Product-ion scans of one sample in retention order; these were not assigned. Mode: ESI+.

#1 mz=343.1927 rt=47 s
mz;rel. int.
328.063;0.068
302.020;0.075
299.057;0.079
296.032;0.093
292.853;0.068
289.173;0.072
276.048;0.068
275.032;0.082
273.034;0.072
241.016;0.054
181.034;0.093
180.871;0.079
164.077;0.358
163.112;0.090
163.076;1.000
137.055;0.072
123.048;0.086
112.102;0.086
105.033;0.839

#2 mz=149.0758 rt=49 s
mz;rel. int.
147.155;0.255
141.090;0.216
133.060;0.226
131.074;0.226
106.036;0.353
105.033;1.000

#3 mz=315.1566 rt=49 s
mz;rel. int.
269.090;0.035
247.084;0.044
244.037;0.035
238.983;0.032
215.033;0.034
209.118;0.035
205.115;0.034
179.158;0.042
177.088;0.032
164.981;0.032
150.063;0.143
149.059;1.000
124.843;0.032
105.032;0.400

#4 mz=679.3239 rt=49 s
mz;rel. int.
613.082;0.022
486.119;0.021
423.071;0.023
404.893;0.024
374.040;0.029
367.136;0.035
366.138;0.194
365.137;1.000
359.243;0.022
339.116;0.020
339.079;0.023
338.108;0.131
337.103;0.469
295.010;0.021
255.989;0.025
241.028;0.024

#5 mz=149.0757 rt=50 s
mz;rel. int.
140.034;0.067
131.996;0.077
113.966;0.074
106.036;0.055
105.034;1.000
103.053;0.061

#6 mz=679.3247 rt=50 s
mz;rel. int.
645.958;0.038
611.056;0.035
591.115;0.045
590.038;0.037
543.139;0.035
502.019;0.033
367.137;0.082
366.138;0.240
365.136;1.000
363.218;0.035
360.193;0.035
339.111;0.073
338.107;0.189
337.175;0.038
337.103;0.729
281.026;0.035
244.980;0.037

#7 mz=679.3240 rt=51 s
mz;rel. int.
606.866;0.033
520.046;0.029
499.977;0.029
479.053;0.039
469.049;0.030
461.031;0.032
424.131;0.030
367.142;0.070
366.139;0.160
365.135;1.000
341.996;0.039
339.105;0.026
338.110;0.196
337.104;0.421
324.912;0.032
323.977;0.033
233.079;0.030
207.877;0.036
205.078;0.033
149.060;0.039

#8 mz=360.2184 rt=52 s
mz;rel. int.
334.079;0.030
323.073;0.023
313.214;0.022
249.173;0.028
164.078;0.161
164.043;0.025
163.075;1.000
147.008;0.022
117.000;0.026
115.053;0.022
106.038;0.026
105.033;0.344

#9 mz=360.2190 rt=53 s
mz;rel. int.
319.171;0.025
317.079;0.033
296.056;0.026
294.181;0.031
250.110;0.027
176.105;0.024
165.082;0.042
164.078;0.108
163.895;0.024
163.075;1.000
139.158;0.023
131.861;0.025
106.036;0.111
105.033;0.354
99.125;0.027
91.052;0.027

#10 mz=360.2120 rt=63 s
mz;rel. int.
358.023;0.026
324.249;0.026
309.171;0.024
301.148;0.022
279.082;0.027
205.035;0.025
200.863;0.024
164.079;0.105
163.075;1.000
163.039;0.035
162.932;0.022
143.107;0.030
136.899;0.022
106.033;0.025
105.034;0.374
102.926;0.028

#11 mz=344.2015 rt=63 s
mz;rel. int.
326.937;0.028
309.209;0.023
301.141;0.026
301.113;0.029
293.152;0.022
283.119;0.027
267.192;0.021
253.926;0.025
209.063;0.022
172.027;0.021
171.029;0.030
165.083;0.024
164.077;0.103
163.075;1.000
157.085;0.025
149.064;0.024
148.943;0.021
147.918;0.024
143.117;0.026
133.090;0.027
106.036;0.080
105.033;0.302

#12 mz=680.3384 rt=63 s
mz;rel. int.
635.305;0.026
567.160;0.023
515.992;0.027
427.886;0.027
369.161;0.032
368.153;0.025
367.141;0.080
366.861;0.026
366.138;0.137
365.136;1.000
353.130;0.023
339.144;0.031
338.106;0.198
337.104;0.535
336.989;0.023
264.980;0.028
243.107;0.028
227.986;0.027
210.027;0.023
178.140;0.028
167.195;0.027
164.076;0.032
105.030;0.031

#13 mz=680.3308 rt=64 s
mz;rel. int.
618.063;0.016
574.627;0.018
531.177;0.016
509.585;0.018
425.184;0.021
408.860;0.019
391.118;0.017
379.078;0.017
367.196;0.018
367.141;0.104
366.775;0.013
366.137;0.232
365.134;1.000
346.878;0.016
339.108;0.059
338.107;0.070
337.193;0.016
337.104;0.428
329.992;0.016
328.909;0.019
295.130;0.018
281.115;0.016
220.103;0.020

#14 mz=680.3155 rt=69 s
mz;rel. int.
637.346;0.016
621.292;0.012
585.940;0.012
550.065;0.015
531.548;0.013
510.699;0.015
507.496;0.012
441.098;0.013
418.004;0.012
416.010;0.012
406.156;0.013
393.099;0.015
368.142;0.022
367.142;0.048
366.190;0.013
366.139;0.221
365.377;0.018
365.201;0.021
365.136;1.000
339.113;0.023
339.072;0.012
338.107;0.136
337.104;0.775
336.219;0.013
335.873;0.012
307.098;0.013
296.046;0.012
163.078;0.027

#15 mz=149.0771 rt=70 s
mz;rel. int.
147.051;0.086
141.057;0.076
138.060;0.079
132.001;0.182
130.004;0.058
126.042;0.072
115.079;0.065
109.097;0.076
106.038;0.093
105.108;0.086
105.034;1.000
93.032;0.079
89.942;0.076

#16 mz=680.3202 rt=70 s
mz;rel. int.
577.070;0.030
564.526;0.033
543.723;0.035
495.108;0.036
467.079;0.029
464.076;0.033
433.039;0.032
419.041;0.029
383.158;0.035
367.141;0.091
366.138;0.336
365.135;1.000
346.182;0.038
339.108;0.032
338.106;0.158
337.104;0.633
259.926;0.039
242.933;0.030
233.082;0.030
203.095;0.030

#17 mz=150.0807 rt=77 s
mz;rel. int.
147.051;0.239
135.099;0.615
131.002;0.171
128.020;0.214
125.059;0.205
108.996;0.197
106.038;0.675
105.032;1.000

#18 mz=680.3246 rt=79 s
mz;rel. int.
640.764;0.022
610.206;0.028
567.184;0.021
563.950;0.021
562.572;0.020
509.137;0.020
497.025;0.022
382.983;0.023
367.134;0.057
366.140;0.200
365.137;1.000
363.010;0.023
360.420;0.024
339.109;0.055
338.111;0.081
337.105;0.520
314.726;0.023
273.958;0.024
245.061;0.027
105.035;0.020

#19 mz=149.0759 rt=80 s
mz;rel. int.
139.032;0.233
138.961;0.233
132.002;0.505
118.009;0.184
117.037;0.252
106.048;0.262
105.034;1.000

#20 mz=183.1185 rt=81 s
mz;rel. int.
170.058;0.187
165.090;0.748
162.010;0.196
160.077;0.271
159.965;0.374
155.068;0.383
153.055;0.187
151.076;0.271
141.958;1.000
141.086;0.271
140.051;0.215
138.105;0.196
132.177;0.215
130.966;0.252
127.079;0.234
126.965;0.178
125.986;0.224
123.080;0.196
121.100;0.206
117.981;0.224
113.965;0.495
99.945;0.206
99.046;0.224
98.967;0.374
97.969;0.608
96.970;0.196
93.074;0.252
92.038;0.224

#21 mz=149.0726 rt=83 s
mz;rel. int.
137.039;0.208
130.057;0.188
118.044;0.146
113.957;0.111
110.009;0.118
109.039;0.160
106.039;0.333
105.034;1.000
104.935;0.146
97.990;0.174

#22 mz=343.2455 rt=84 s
mz;rel. int.
341.155;0.040
326.215;0.051
309.210;0.040
283.027;0.089
266.016;0.053
259.991;0.045
202.074;0.053
184.101;0.115
183.099;0.740
165.088;0.068
164.079;0.223
163.075;1.000
162.993;0.051
162.050;0.047
149.064;0.053
143.103;0.043
127.053;0.043
125.095;0.060
106.035;0.132
105.033;0.687
95.028;0.064

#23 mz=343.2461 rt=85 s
mz;rel. int.
341.119;0.037
323.216;0.033
305.254;0.040
270.083;0.038
265.013;0.044
262.088;0.035
254.031;0.040
235.084;0.038
220.898;0.038
184.105;0.026
183.099;0.557
179.004;0.038
169.015;0.035
164.078;0.098
163.075;1.000
144.990;0.038
105.033;0.527

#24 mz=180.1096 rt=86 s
mz;rel. int.
177.981;0.279
171.085;0.294
159.970;0.427
157.055;0.323
147.046;0.294
144.981;0.279
144.118;0.323
143.115;0.368
141.959;1.000
139.962;0.294
132.056;0.294
113.966;0.338
97.969;0.338

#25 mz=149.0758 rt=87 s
mz;rel. int.
141.968;0.171
130.007;0.171
127.052;0.325
118.048;0.180
113.943;0.197
106.035;0.171
105.071;0.214
105.033;1.000

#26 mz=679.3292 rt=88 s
mz;rel. int.
584.910;0.034
559.449;0.028
522.975;0.040
491.160;0.028
456.118;0.039
406.175;0.028
398.137;0.031
378.133;0.027
368.058;0.033
367.198;0.027
367.142;0.061
366.137;0.215
365.136;1.000
339.120;0.036
338.109;0.198
337.105;0.589
336.164;0.030
330.010;0.031
255.862;0.036
197.013;0.036
136.969;0.036

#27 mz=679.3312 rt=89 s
mz;rel. int.
615.044;0.016
585.536;0.018
553.087;0.015
539.591;0.015
518.529;0.018
517.077;0.017
496.028;0.020
472.077;0.019
467.041;0.016
446.119;0.016
437.910;0.016
401.154;0.015
396.081;0.017
367.142;0.062
366.194;0.017
366.138;0.275
365.136;1.000
339.186;0.017
339.109;0.029
338.307;0.018
338.109;0.098
337.661;0.021
337.105;0.652
337.065;0.016
336.883;0.018
299.150;0.017
269.054;0.016
182.055;0.015

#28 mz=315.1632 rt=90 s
mz;rel. int.
313.162;0.025
313.099;0.037
309.139;0.037
299.081;0.027
263.097;0.025
263.026;0.027
249.067;0.027
227.060;0.027
227.033;0.028
224.041;0.035
169.033;0.025
152.988;0.028
151.063;0.025
150.062;0.163
149.059;1.000
141.069;0.025
137.102;0.037
118.998;0.027
106.033;0.047
105.033;0.282
91.049;0.031
89.114;0.027

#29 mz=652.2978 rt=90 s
mz;rel. int.
635.040;0.018
572.029;0.016
566.545;0.021
556.210;0.017
518.737;0.017
497.198;0.018
484.556;0.021
466.792;0.015
442.431;0.020
371.246;0.017
365.135;0.015
344.147;0.015
339.110;0.107
338.106;0.336
337.193;0.020
337.104;1.000
314.092;0.015
312.020;0.017
292.894;0.015
265.045;0.018
263.962;0.020
261.101;0.016
214.995;0.017
209.106;0.015
191.018;0.017

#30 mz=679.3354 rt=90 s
mz;rel. int.
676.597;0.016
631.883;0.016
619.267;0.019
578.638;0.017
529.552;0.017
521.817;0.015
511.050;0.017
467.075;0.019
430.993;0.015
372.086;0.015
367.143;0.064
366.137;0.295
365.227;0.017
365.136;1.000
365.043;0.016
364.971;0.015
364.360;0.015
339.110;0.026
339.054;0.019
338.108;0.116
337.104;0.479
335.035;0.019
331.279;0.020
306.203;0.021
243.098;0.019
126.972;0.017
105.035;0.022

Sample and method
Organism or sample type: Homo sapiens
Acquired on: maXis
Sample: material: skin swab
Title: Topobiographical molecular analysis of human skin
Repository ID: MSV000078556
